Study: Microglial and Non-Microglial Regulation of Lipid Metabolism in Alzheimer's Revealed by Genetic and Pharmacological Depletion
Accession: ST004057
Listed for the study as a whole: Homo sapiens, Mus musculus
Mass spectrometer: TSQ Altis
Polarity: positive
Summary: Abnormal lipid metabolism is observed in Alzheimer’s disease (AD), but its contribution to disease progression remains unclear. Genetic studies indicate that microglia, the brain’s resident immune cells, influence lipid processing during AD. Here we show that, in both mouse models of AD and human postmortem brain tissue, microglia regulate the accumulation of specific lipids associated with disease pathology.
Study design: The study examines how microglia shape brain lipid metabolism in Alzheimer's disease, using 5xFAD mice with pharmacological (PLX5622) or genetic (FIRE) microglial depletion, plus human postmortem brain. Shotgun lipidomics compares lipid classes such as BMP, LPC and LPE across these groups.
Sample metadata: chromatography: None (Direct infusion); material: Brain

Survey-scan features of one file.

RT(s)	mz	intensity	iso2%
15	863.1	2.4e5	-
15	961.2	1.7e5	-
16	990.4	2.5e5	-
16	886.6	2.4e5	-
17	923.6	2.3e5	-
17	938.6	2.7e5	-
17	715.9	2.6e5	-
17	577.7	2.4e5	-
17	684.0	2.2e5	-
18	557.9	1.7e5	-
18	926.3	2.5e5	-
18	983.4	2.5e5	-
18	515.8	1.9e5	-
19	611.9	2.7e5	-
20	962.0	2.7e5	-
21	975.5	2.5e5	-
21	997.7	2.4e5	-
22	989.0	2.6e5	-
22	918.1	2.3e5	-
22	995.9	2.2e5	-
22	979.3	2.7e5	-
23	685.9	2.3e5	-
23	955.3	2.6e5	-
23	983.8	2.4e5	-
24	957.8	2.6e5	-
24	648.0	2.2e5	-
25	714.6	2.7e5	-
25	977.5	2.6e5	-
25	960.1	2.7e5	-
26	960.5	2.6e5	-
26	920.2	2.6e5	-
26	957.3	2.6e5	-
27	989.0	2.7e5	-
27	994.7	2.5e5	-
27	622.7	2.5e5	-
27	926.6	2.6e5	-
27	940.8	2.5e5	-
28	980.5	2.5e5	-
28	697.9	2.3e5	-
28	875.7	2.2e5	-
